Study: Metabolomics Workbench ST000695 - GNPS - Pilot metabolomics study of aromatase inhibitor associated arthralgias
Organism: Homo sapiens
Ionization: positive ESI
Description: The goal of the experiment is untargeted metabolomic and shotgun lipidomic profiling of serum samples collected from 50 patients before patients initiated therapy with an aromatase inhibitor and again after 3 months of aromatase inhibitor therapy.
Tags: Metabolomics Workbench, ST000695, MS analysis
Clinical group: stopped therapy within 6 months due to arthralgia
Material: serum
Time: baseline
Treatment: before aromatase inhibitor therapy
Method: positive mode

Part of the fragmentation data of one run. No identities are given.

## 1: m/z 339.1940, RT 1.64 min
98.976 9
105.071 3
133.065 44
158.996 15
159.032 1
177.010 2
189.127 100
194.927 1
195.036 2
219.021 9
219.054 2
237.031 2
256.958 2
274.957 1
278.969 1
279.043 2
279.068 3
339.193 2

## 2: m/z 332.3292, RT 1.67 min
58.069 3
91.057 14
105.034 2
149.059 10
151.033 4
240.270 16
315.247 1
332.334 100

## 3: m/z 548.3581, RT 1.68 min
86.099 1
104.110 2
105.070 2
105.110 1
125.001 2
184.074 11
185.081 4
186.079 6
250.997 1
451.359 5
503.234 4
503.256 1
507.108 1
507.132 5
518.320 5
530.334 3
530.357 10
531.181 2
548.364 100

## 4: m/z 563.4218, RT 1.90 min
119.084 1
195.032 1
283.189 2
339.250 31
518.260 2
563.428 100

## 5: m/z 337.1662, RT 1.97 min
98.975 4
122.975 9
124.991 4
139.006 5
148.989 5
151.096 11
152.101 8
152.998 4
156.979 10
168.979 5
170.995 22
185.013 12
191.037 5
197.009 5
199.027 5
205.054 4
209.084 6
211.025 6
225.043 9
235.094 5
239.057 4
253.070 5
281.109 7
319.195 15
320.288 16
333.141 9
335.152 13
337.167 100

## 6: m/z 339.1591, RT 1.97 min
59.064 9
98.979 7
124.975 6
138.979 7
153.005 8
154.985 5
155.014 5
156.997 8
158.977 14
158.999 15
165.008 8
167.017 7
172.989 11
177.008 5
179.019 5
181.035 6
187.009 18
207.056 10
219.016 6
227.044 11
228.041 17
241.052 7
255.064 4
256.956 6
279.075 6
335.133 8
337.151 12
339.163 100

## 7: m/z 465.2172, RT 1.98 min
119.085 9
129.072 2
131.087 7
165.061 5
167.065 6
193.106 6
195.036 4
197.071 8
206.106 2
213.051 5
220.124 40
221.135 6
223.143 5
223.151 4
225.070 5
235.149 100
236.164 11
237.163 31
259.011 4
281.112 13
299.123 4
313.135 9
331.146 56
345.210 2
409.120 3
433.171 3
447.254 3
465.210 3

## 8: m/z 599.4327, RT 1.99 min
59.065 1
163.115 1
179.112 2
219.177 5
237.089 2
319.195 100
337.207 15
364.200 2
435.164 2
470.223 2
470.238 3
479.166 1
526.291 6
582.362 2
599.440 62

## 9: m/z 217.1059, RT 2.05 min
55.055 5
55.062 5
73.028 2
83.049 5
83.054 4
89.063 2
98.977 12
111.044 9
111.052 4
133.974 4
155.072 47
157.973 10
158.016 7
173.081 37
175.987 18
194.001 11
199.101 13
200.173 4
217.108 100

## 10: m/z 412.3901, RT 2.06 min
59.064 91
87.046 18
100.108 4
117.091 9
175.134 8
195.037 6
196.028 11
203.127 9
217.022 21
218.013 15
293.007 34
352.030 15
395.227 8
395.258 52
395.319 8
412.387 100

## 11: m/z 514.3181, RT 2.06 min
55.056 1
100.114 15
119.085 8
184.075 5
186.078 1
195.045 1
415.203 2
415.220 10
433.398 2
458.141 3
458.166 4
479.400 2
496.342 2
514.313 100

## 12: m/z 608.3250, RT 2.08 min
104.108 6
162.945 2
180.960 1
184.074 1
236.984 1
282.041 1
295.226 1
309.216 1
433.212 5
445.203 3
451.210 2
463.215 2
489.219 4
492.274 10
510.332 2
510.348 1
532.336 1
548.301 13
555.449 1
566.315 1
573.458 1
591.462 1
608.320 100

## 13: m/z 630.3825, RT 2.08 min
100.113 14
119.084 6
133.065 5
133.073 3
262.084 4
263.129 4
279.230 6
281.246 3
345.166 3
397.195 5
473.261 20
473.282 3
479.222 2
496.754 4
514.246 4
527.190 10
531.015 6
531.281 40
532.332 88
548.328 11
553.178 6
570.265 9
613.420 11
630.380 100

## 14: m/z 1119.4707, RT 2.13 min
589.327 15
630.376 1
631.383 3
767.291 100
1119.470 12

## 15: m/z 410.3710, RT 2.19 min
57.073 7
59.064 30
71.085 8
87.049 4
113.134 8
115.075 9
121.029 1
149.023 100
167.038 12
279.164 9
375.251 10
393.210 13
393.231 27

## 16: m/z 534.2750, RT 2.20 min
147.020 2
147.116 1
245.000 6
321.029 7
377.093 17
433.154 100
478.225 2
489.216 7
534.274 49

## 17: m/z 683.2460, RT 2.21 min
116.969 11
134.979 3
195.037 100
681.089 2
683.244 75

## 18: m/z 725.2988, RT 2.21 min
114.949 1
116.968 10
119.088 1
134.981 3
152.989 2
195.036 100
237.084 12
531.261 4
549.084 3
725.295 80

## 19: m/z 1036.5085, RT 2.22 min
119.086 4
133.066 1
263.128 2
307.119 2
397.202 6
411.180 3
489.216 1
531.275 100
547.269 3
548.301 38
1036.511 25

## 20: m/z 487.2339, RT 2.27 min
133.050 1
148.896 1
149.037 1
151.055 7
205.102 2
217.098 17
232.981 1
235.111 23
254.220 1
281.070 36
427.013 6
445.024 2
446.114 2
487.234 100

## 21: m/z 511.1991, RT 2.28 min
104.109 3
105.109 1
125.003 1
184.074 11
185.077 2
251.198 3
254.971 1
455.136 34
492.354 2
493.211 1
493.349 12
511.200 100

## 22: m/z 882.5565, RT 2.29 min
133.088 1
151.100 2
195.122 31
263.132 3
264.122 1
350.328 6
377.326 54
394.354 100
397.206 1
413.192 1
531.255 7
531.279 4
532.279 17
533.278 21
549.292 5
549.314 3
550.312 14
822.393 2
822.561 1
822.590 3
882.568 24

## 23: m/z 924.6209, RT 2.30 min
133.084 2
195.124 29
217.010 1
217.021 3
377.327 56
393.106 4
394.352 100
411.033 2
411.050 7
412.051 6
412.076 1
510.375 4
531.284 9
546.357 1
548.294 3
651.394 7
667.259 2
668.277 5
847.588 2
847.628 7
864.545 3
864.590 1
864.617 2
865.623 1
883.559 3
907.388 2
907.648 2
924.625 7

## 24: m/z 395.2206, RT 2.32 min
89.062 21
90.064 5
133.087 11
134.091 12
151.098 6
156.981 12
158.996 12
169.051 5
170.995 10
173.009 11
177.112 6
184.988 5
185.011 14
195.122 79
196.124 42
199.030 7
201.046 6
209.079 6
227.065 5
255.086 6
311.154 5
313.168 100
324.223 5
331.178 15
354.196 39
372.204 19
378.331 93
395.226 35

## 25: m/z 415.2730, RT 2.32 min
98.977 2
119.086 15
294.269 2
295.195 100
296.201 2
303.085 2
313.206 29
314.190 2
355.218 21
373.228 5
373.254 2

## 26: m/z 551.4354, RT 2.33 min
91.057 2
119.086 26
120.088 7
121.090 3
129.055 2
133.066 8
135.076 2
235.145 4
237.166 9
238.168 10
280.135 2
294.994 5
295.196 100
298.129 4
310.140 3
313.205 27
331.216 6
356.288 2
357.285 5
399.213 7
413.182 4
414.208 4
453.113 2
489.221 2
491.203 3
510.194 4
534.290 76
551.435 83

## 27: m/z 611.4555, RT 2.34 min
195.039 3
279.228 4
280.238 4
281.049 2
294.246 1
295.196 100
296.250 2
313.206 33
331.217 3
355.216 12
356.072 3
373.234 1
403.361 3
404.358 3
417.166 2
491.235 6
509.146 2
540.450 2
551.286 2
551.306 3
551.437 100
553.263 2
558.455 2
558.471 3
569.441 5
576.464 16
593.367 3
594.484 14

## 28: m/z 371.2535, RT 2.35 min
59.062 6
95.089 1
112.986 3
116.970 2
156.975 7
157.025 3
158.993 5
170.996 11
173.008 3
181.053 3
184.853 5
185.013 4
195.032 9
195.041 5
199.035 3
209.087 1
215.054 1
266.999 1
268.269 3
310.982 6
312.206 3
313.169 30
329.012 5
330.184 16
331.166 10
353.284 2
354.209 1
371.254 100

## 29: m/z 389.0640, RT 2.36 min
116.968 32
134.978 6
152.988 2
195.036 100
329.006 1
348.249 1
371.056 21
389.062 11

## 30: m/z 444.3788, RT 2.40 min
59.062 100
59.083 7
95.090 12
195.037 8
217.020 4
250.180 48
274.164 20
299.164 16
307.266 5
312.093 11
315.179 39
343.141 17
383.996 24
391.339 20
391.358 84
399.226 18
399.254 73
427.302 39
427.312 31
